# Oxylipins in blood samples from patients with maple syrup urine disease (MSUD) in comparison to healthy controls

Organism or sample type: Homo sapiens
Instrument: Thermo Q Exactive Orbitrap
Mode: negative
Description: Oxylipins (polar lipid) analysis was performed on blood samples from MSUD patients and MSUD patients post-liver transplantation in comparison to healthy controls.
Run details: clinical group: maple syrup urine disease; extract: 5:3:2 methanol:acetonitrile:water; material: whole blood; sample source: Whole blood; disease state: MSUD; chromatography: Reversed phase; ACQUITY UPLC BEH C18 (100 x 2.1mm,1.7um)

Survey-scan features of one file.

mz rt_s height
391.286 247 3.6e5
437.291 247 1.3e5
459.274 247 6.2e4
281.140 247 6.1e4
293.213 247 2.2e5
363.216 247 1.8e5
330.248 247 1.6e5
546.282 247 7.0e4
181.123 247 5.5e4
516.274 248 4.3e5
144.102 248 1.7e5
325.239 248 1.5e5
424.344 248 1.5e5
576.376 248 1.3e5
188.092 248 1.2e5
422.328 248 1.1e5
604.308 248 1.1e5
458.305 248 1.0e5
598.291 248 8.2e4
347.221 248 7.8e4
477.323 248 7.2e4
479.338 248 6.2e4
526.292 248 5.6e4
582.314 248 5.5e4
584.260 248 5.5e4
608.302 248 3.5e5
257.176 248 1.7e5
267.197 248 7.4e4
630.283 248 5.2e4
475.307 248 2.7e5
281.212 248 6.7e4
497.289 248 5.4e4
429.301 249 3.0e5
479.320 249 2.4e5
361.239 249 6.3e4
291.197 249 6.2e4
315.254 249 2.3e5
305.176 249 1.4e5
497.168 249 6.3e4
394.237 249 6.2e4
560.263 249 6.2e4
283.137 249 6.1e4
487.328 249 5.4e4
506.990 250 2.6e5
442.994 250 1.4e5
392.977 250 9.8e4
251.165 250 2.2e5
339.254 250 1.5e5
313.181 250 7.1e4
432.180 250 6.0e4
431.317 250 1.1e5
647.316 251 6.4e4
339.216 251 5.4e4
444.214 252 4.1e5
356.263 252 8.8e4
512.201 252 6.3e4
248.582 253 2.4e5
249.078 253 7.5e4
316.948 253 6.5e4
494.289 253 1.3e5
529.206 253 8.0e4
183.138 254 7.1e4
243.196 254 7.0e4
319.228 254 3.6e5
494.349 254 9.2e4
305.249 254 6.8e4
279.197 255 1.1e5
586.316 255 8.9e4
597.022 255 6.7e4
437.268 255 5.3e4
335.223 255 2.9e5
392.148 255 6.1e4
542.289 256 6.9e4
237.149 256 6.3e4
311.223 256 4.5e5
479.284 256 2.7e5
251.165 256 1.4e5
544.305 256 1.3e5
343.228 256 1.0e5
363.254 256 8.4e4
431.140 256 7.3e4
492.355 256 6.3e4
592.326 256 5.4e4
512.300 257 2.8e5
195.138 257 2.2e5
207.175 257 1.8e5
299.223 257 1.4e5
229.181 257 6.2e4
552.376 257 2.2e5
307.159 257 2.1e5
580.308 257 1.8e5
323.221 257 1.5e5
398.328 257 1.5e5
434.304 257 1.3e5
574.292 257 1.1e5
558.314 257 8.4e4
502.292 257 7.5e4
135.049 257 5.7e4
363.216 257 3.7e5
144.102 257 3.6e5
400.343 257 3.1e5
188.092 257 2.9e5
301.239 257 2.4e5
415.318 257 2.4e5
694.563 257 6.4e4
325.239 257 5.9e4
431.203 257 5.7e4
364.227 259 3.4e5
277.181 259 8.0e4
249.149 259 5.4e4
586.315 259 4.4e5
352.117 259 7.2e4
283.228 260 8.0e4
475.305 260 5.9e4
453.322 260 4.1e5
387.215 260 1.3e5
333.136 260 1.2e5
291.160 260 7.8e4
307.228 260 5.6e4
562.315 261 2.9e5
301.217 261 9.0e4
424.247 261 1.0e5
720.579 261 6.7e4
144.102 261 3.2e5
426.359 261 2.7e5
578.391 261 2.6e5
188.092 261 2.4e5
606.324 261 2.0e5
460.320 261 1.7e5
424.344 261 1.7e5
349.236 261 1.2e5
584.329 261 9.8e4
600.307 261 9.8e4
321.244 261 5.4e4
327.254 262 2.8e5
528.307 262 7.5e4
365.140 262 7.4e4
270.208 262 6.3e4
243.196 262 7.6e4
361.200 262 6.9e4
149.008 262 1.3e5
566.250 262 1.1e5
166.039 262 6.8e4
580.287 263 1.4e5
481.354 263 1.1e5
452.278 263 8.2e4
502.271 263 6.0e4
538.315 263 3.7e5
343.228 263 2.4e5
207.139 264 2.2e5
456.209 264 1.7e5
221.154 264 1.4e5
312.086 264 5.5e4
474.263 264 3.0e5
517.242 264 1.3e5
544.306 264 1.2e5
542.252 264 8.2e4
378.242 264 7.1e4
311.259 264 6.6e4
306.208 264 5.8e4
453.323 264 4.7e5
365.231 264 2.9e5
373.045 264 1.7e5
475.305 264 6.4e4
540.295 264 6.1e4
433.219 264 5.4e4
321.174 264 5.2e4
250.145 265 2.3e5
543.391 265 6.9e4
470.225 265 1.3e5
233.155 266 6.7e4
612.331 267 3.3e5
496.365 267 1.7e5
387.216 267 1.2e5
307.264 267 1.2e5
492.235 267 6.3e4
267.197 267 5.9e4
476.979 267 1.9e5
392.977 267 1.2e5
469.217 268 1.0e5
456.973 268 5.6e4
606.303 269 2.1e5
313.239 269 2.0e5
197.154 269 1.2e5
528.287 269 1.0e5
478.294 269 9.7e4
452.279 269 1.6e5
368.148 269 6.4e4
656.319 270 2.0e5
578.302 270 8.8e4
598.337 270 7.8e4
528.310 270 5.7e4
271.228 270 3.0e5
277.145 271 2.7e5
345.244 271 1.4e5
592.266 271 1.3e5
526.283 271 8.5e4
602.303 271 7.2e4
568.325 271 7.0e4
556.326 271 4.2e5
